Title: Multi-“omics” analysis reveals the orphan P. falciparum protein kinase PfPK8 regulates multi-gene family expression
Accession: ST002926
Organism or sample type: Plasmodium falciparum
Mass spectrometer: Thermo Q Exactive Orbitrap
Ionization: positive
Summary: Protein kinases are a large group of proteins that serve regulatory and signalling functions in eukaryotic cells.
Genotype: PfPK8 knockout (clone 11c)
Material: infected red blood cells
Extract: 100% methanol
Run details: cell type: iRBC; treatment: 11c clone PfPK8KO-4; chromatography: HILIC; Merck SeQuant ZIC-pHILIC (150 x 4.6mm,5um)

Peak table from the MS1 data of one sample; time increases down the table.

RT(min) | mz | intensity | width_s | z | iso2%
18.35 | 344.975 | 1.5e5 | 10 | - | -
18.35 | 306.075 | 1.1e5 | 15 | - | -
18.37 | 120.966 | 1.3e5 | 7 | - | -
18.42 | 506.174 | 1.4e5 | 12 | - | -
18.46 | 340.225 | 2.5e5 | 9 | - | -
18.52 | 449.151 | 1.5e5 | 9 | 1 | -
18.58 | 340.215 | 4.7e5 | 7 | 2 | -
18.58 | 340.316 | 2.1e5 | 7 | - | -
18.64 | 340.294 | 2.4e5 | 10 | - | -
18.64 | 452.359 | 1.5e5 | 19 | - | -
18.75 | 340.304 | 4.5e5 | 8 | 2 | -
18.75 | 120.966 | 1.8e5 | 8 | - | -
18.75 | 130.966 | 1.8e5 | 20 | - | -
18.75 | 340.204 | 1.5e5 | 10 | - | -
18.75 | 340.191 | 1.1e5 | 13 | - | -
18.75 | 186.136 | 1.1e5 | 15 | - | -
18.76 | 188.116 | 7.3e5 | 11 | 2 | -
18.76 | 100.112 | 7.0e5 | 112 | 1 | -
18.76 | 375.223 | 3.4e5 | 12 | 1 | -
18.76 | 340.225 | 3.2e5 | 19 | - | -
18.76 | 133.086 | 1.7e5 | 384 | - | -
18.76 | 203.007 | 1.4e5 | 285 | - | -
18.76 | 177.623 | 1.1e5 | 7 | - | -
18.85 | 234.077 | 1.3e5 | 195 | - | -
18.87 | 348.757 | 1.2e5 | 25 | - | -
18.87 | 277.731 | 1.2e5 | 21 | - | -
18.88 | 340.304 | 3.2e5 | 10 | 1 | -
18.88 | 322.202 | 1.9e5 | 21 | - | -
18.98 | 321.700 | 5.5e5 | 26 | 1 | -
19.00 | 642.393 | 1.6e5 | 29 | - | -
19.01 | 330.073 | 1.1e5 | 114 | - | -
19.10 | 340.203 | 1.3e5 | 9 | - | -
19.13 | 340.216 | 5.0e5 | 11 | 2 | -
19.13 | 340.314 | 2.6e5 | 8 | 2 | -
19.13 | 453.276 | 1.7e5 | 19 | - | -
19.25 | 340.294 | 2.6e5 | 10 | - | -
19.32 | 340.303 | 3.1e5 | 9 | 2 | -
19.32 | 453.410 | 1.3e5 | 9 | - | -
19.35 | 120.966 | 1.3e5 | 8 | - | -
19.37 | 340.205 | 2.2e5 | 7 | - | -
19.37 | 142.948 | 1.8e5 | 194 | - | -
19.42 | 339.753 | 1.1e5 | 22 | - | -
19.44 | 340.215 | 4.2e5 | 7 | 2 | -
19.44 | 205.068 | 2.8e5 | 225 | - | -
19.47 | 344.058 | 1.1e5 | 12 | - | -
19.49 | 322.077 | 2.1e5 | 13 | - | -
19.50 | 340.304 | 3.4e5 | 8 | 2 | -
19.50 | 340.225 | 2.7e5 | 6 | - | -
19.50 | 453.412 | 1.3e5 | 8 | - | -
19.54 | 356.756 | 1.1e5 | 16 | - | -
19.60 | 206.152 | 7.4e5 | 21 | 2 | -
19.60 | 340.224 | 2.6e5 | 6 | - | -
19.62 | 104.100 | 4.6e5 | 3 | - | -
19.62 | 104.116 | 3.0e5 | 6 | - | -
19.62 | 340.315 | 2.2e5 | 7 | - | -
19.62 | 105.104 | 1.3e5 | 11 | - | -
19.65 | 349.766 | 1.1e5 | 10 | - | -
19.68 | 217.068 | 3.4e5 | 237 | 1 | -
19.68 | 239.128 | 1.1e5 | 50 | - | -
19.90 | 245.186 | 1.6e5 | 157 | - | -
20.00 | 347.249 | 1.3e5 | 22 | - | -
20.05 | 340.717 | 1.6e5 | 7 | - | -
20.12 | 122.071 | 6.4e5 | 34 | 1 | -
20.12 | 340.303 | 3.8e5 | 7 | 2 | -
20.12 | 223.097 | 3.7e5 | 404 | - | -
20.12 | 339.251 | 2.3e5 | 92 | - | -
20.12 | 144.048 | 1.9e5 | 33 | - | -
20.12 | 453.411 | 1.4e5 | 9 | - | -
20.12 | 300.706 | 1.3e5 | 9 | - | -
20.12 | 414.291 | 1.1e5 | 12 | - | -
20.12 | 165.055 | 1.1e5 | 4 | - | -
20.12 | 356.756 | 1.1e5 | 22 | - | -
20.13 | 340.203 | 1.6e5 | 7 | - | -
20.17 | 348.758 | 1.6e5 | 12 | - | -
20.20 | 300.202 | 2.9e5 | 99 | - | -
20.20 | 276.196 | 1.8e5 | 54 | - | -
20.20 | 195.065 | 1.1e5 | 61 | - | -
20.23 | 340.315 | 2.0e5 | 10 | - | -
20.25 | 407.725 | 1.1e5 | 15 | 2 | -
20.30 | 340.216 | 4.5e5 | 10 | - | -
20.30 | 453.276 | 1.4e5 | 9 | - | -
20.30 | 244.174 | 1.1e5 | 58 | - | -
20.40 | 374.237 | 3.3e5 | 410 | - | -
20.40 | 244.154 | 2.5e5 | 382 | - | -
20.40 | 100.112 | 2.3e5 | 13 | - | -
20.40 | 599.400 | 1.9e5 | 353 | 1 | -
20.40 | 114.055 | 1.6e5 | 103 | - | -
20.40 | 235.689 | 1.3e5 | 9 | - | -
20.41 | 259.165 | 7.9e5 | 457 | - | -
20.41 | 340.303 | 3.4e5 | 7 | - | -
20.41 | 216.159 | 2.7e5 | 197 | - | -
20.41 | 340.205 | 2.4e5 | 7 | 2 | -
20.41 | 351.250 | 1.7e5 | 17 | - | -
20.41 | 258.181 | 1.6e5 | 128 | - | -
20.41 | 186.136 | 1.4e5 | 26 | - | -
20.41 | 177.623 | 1.3e5 | 10 | - | -
20.41 | 358.233 | 1.3e5 | 78 | - | -
20.41 | 233.042 | 1.2e5 | 30 | - | -
20.41 | 340.796 | 1.2e5 | 6 | - | -
20.41 | 119.090 | 1.2e5 | 12 | - | -
20.47 | 340.316 | 2.0e5 | 5 | 2 | -
20.47 | 246.134 | 1.1e5 | 173 | - | -
20.48 | 340.216 | 3.9e5 | 7 | 2 | -
20.48 | 453.276 | 1.4e5 | 5 | - | -
20.50 | 235.173 | 1.7e5 | 141 | - | -
20.50 | 302.565 | 1.4e5 | 16 | - | -
20.50 | 134.118 | 1.2e5 | 20 | - | -
20.52 | 299.220 | 3.6e5 | 71 | - | -
20.59 | 412.304 | 1.3e5 | 80 | - | -
20.60 | 340.304 | 4.5e5 | 8 | 2 | -
20.60 | 340.203 | 1.9e5 | 13 | 2 | -
20.60 | 453.411 | 1.6e5 | 13 | 1 | -
20.60 | 340.328 | 1.2e5 | 39 | - | -
20.64 | 349.767 | 1.2e5 | 57 | - | -
20.67 | 340.216 | 3.8e5 | 5 | 2 | -
20.67 | 453.277 | 1.3e5 | 10 | - | -
20.67 | 526.874 | 1.1e5 | 22 | - | -
20.69 | 299.711 | 3.1e5 | 134 | - | -
20.69 | 348.757 | 1.4e5 | 46 | - | -
20.69 | 302.899 | 1.3e5 | 6 | - | -
20.84 | 340.225 | 3.1e5 | 21 | - | -
20.87 | 307.213 | 1.4e5 | 45 | - | -
21.01 | 185.129 | 4.1e5 | 12 | 2 | -
21.01 | 273.144 | 1.1e5 | 26 | - | -
21.03 | 369.250 | 8.2e5 | 13 | 1 | -
21.08 | 179.630 | 2.1e5 | 15 | 2 | -
21.13 | 331.148 | 3.2e5 | 33 | - | -
21.15 | 179.128 | 1.2e6 | 16 | - | -
21.15 | 340.314 | 1.9e5 | 14 | 2 | -
21.17 | 340.216 | 2.9e5 | 6 | 2 | -
21.22 | 175.144 | 1.1e6 | 12 | 1 | -
21.22 | 100.112 | 1.4e5 | 26 | - | -
21.27 | 257.933 | 1.8e5 | 9 | - | -
21.42 | 298.187 | 1.8e5 | 17 | 1 | -
21.46 | 130.086 | 1.1e5 | 18 | - | -
21.51 | 189.177 | 2.0e5 | 13 | - | -
21.53 | 189.137 | 1.3e5 | 11 | - | -
21.56 | 122.006 | 1.2e5 | 146 | - | -
21.63 | 340.204 | 1.1e5 | 6 | - | -
21.88 | 340.225 | 1.8e5 | 15 | 2 | -
21.98 | 115.087 | 3.6e5 | 13 | - | -
22.00 | 155.079 | 2.5e5 | 13 | 1 | -
22.02 | 116.071 | 1.3e6 | 15 | 1 | -
22.06 | 146.165 | 2.5e5 | 161 | 1 | -
22.07 | 252.163 | 4.2e5 | 11 | 2 | -
22.16 | 161.128 | 3.0e5 | 12 | 1 | -
22.20 | 97.991 | 1.5e5 | 137 | - | -
22.23 | 123.040 | 3.7e5 | 221 | 1 | -
22.35 | 189.135 | 2.6e5 | 14 | - | -
22.46 | 141.051 | 1.1e5 | 79 | 1 | -
22.50 | 255.098 | 2.6e5 | 21 | 1 | -
22.50 | 340.303 | 1.5e5 | 14 | 2 | -
22.57 | 209.075 | 1.3e5 | 10 | - | -
22.60 | 210.109 | 2.8e5 | 25 | - | -
22.64 | 147.124 | 7.3e5 | 11 | - | -
22.64 | 147.097 | 4.0e5 | 7 | - | -
22.64 | 130.095 | 1.2e5 | 13 | - | -
22.65 | 559.267 | 1.1e5 | 12 | - | -
22.67 | 129.102 | 3.3e5 | 14 | 1 | -
22.69 | 315.187 | 4.4e5 | 14 | 1 | 23
22.69 | 191.103 | 3.8e5 | 13 | 1 | -
22.69 | 148.110 | 3.2e5 | 13 | - | -
22.69 | 461.293 | 2.8e5 | 11 | 1 | -
22.69 | 191.077 | 2.8e5 | 26 | - | -
22.69 | 477.271 | 2.2e5 | 10 | 1 | -
22.69 | 483.275 | 1.3e5 | 13 | - | -
22.69 | 581.249 | 1.2e5 | 14 | 1 | -
22.69 | 607.400 | 1.2e5 | 8 | 1 | 16
22.69 | 645.356 | 1.2e5 | 11 | - | -
22.69 | 358.201 | 1.1e5 | 17 | - | -
22.69 | 499.252 | 1.1e5 | 14 | 1 | -
22.70 | 315.201 | 5.9e5 | 11 | 1 | -
22.70 | 185.069 | 4.9e5 | 18 | - | -
22.70 | 391.186 | 2.5e5 | 14 | 1 | -
22.70 | 331.165 | 2.2e5 | 15 | - | -
22.72 | 337.169 | 1.6e5 | 17 | 1 | 13
22.72 | 413.166 | 1.5e5 | 16 | 1 | -
22.72 | 147.065 | 1.4e5 | 22 | - | -
22.72 | 629.378 | 1.4e5 | 10 | 1 | 41
22.77 | 340.216 | 1.3e5 | 15 | 2 | -
22.77 | 226.086 | 1.2e5 | 25 | - | -
22.79 | 147.103 | 2.6e5 | 7 | - | -
23.00 | 205.068 | 1.2e5 | 37 | - | -
23.25 | 217.068 | 1.9e5 | 35 | - | -
23.61 | 175.138 | 5.8e5 | 6 | - | -
23.61 | 175.090 | 1.3e5 | 21 | - | -
23.62 | 175.144 | 2.1e5 | 6 | - | -
23.66 | 175.058 | 1.4e5 | 5 | - | -
23.67 | 175.099 | 5.5e5 | 9 | - | -
23.67 | 176.116 | 4.9e5 | 22 | - | -
23.69 | 349.230 | 1.2e6 | 13 | 1 | 1
23.69 | 219.109 | 2.7e5 | 16 | - | -
23.69 | 213.075 | 1.5e5 | 22 | - | -
23.69 | 523.341 | 1.3e5 | 11 | 1 | -
23.69 | 130.097 | 1.1e5 | 21 | - | -
23.71 | 197.101 | 7.3e5 | 21 | - | -
23.71 | 371.215 | 3.4e5 | 14 | - | -
23.71 | 238.115 | 2.5e5 | 23 | - | -
23.71 | 219.083 | 1.5e5 | 25 | - | -
23.73 | 158.092 | 1.3e5 | 20 | - | -
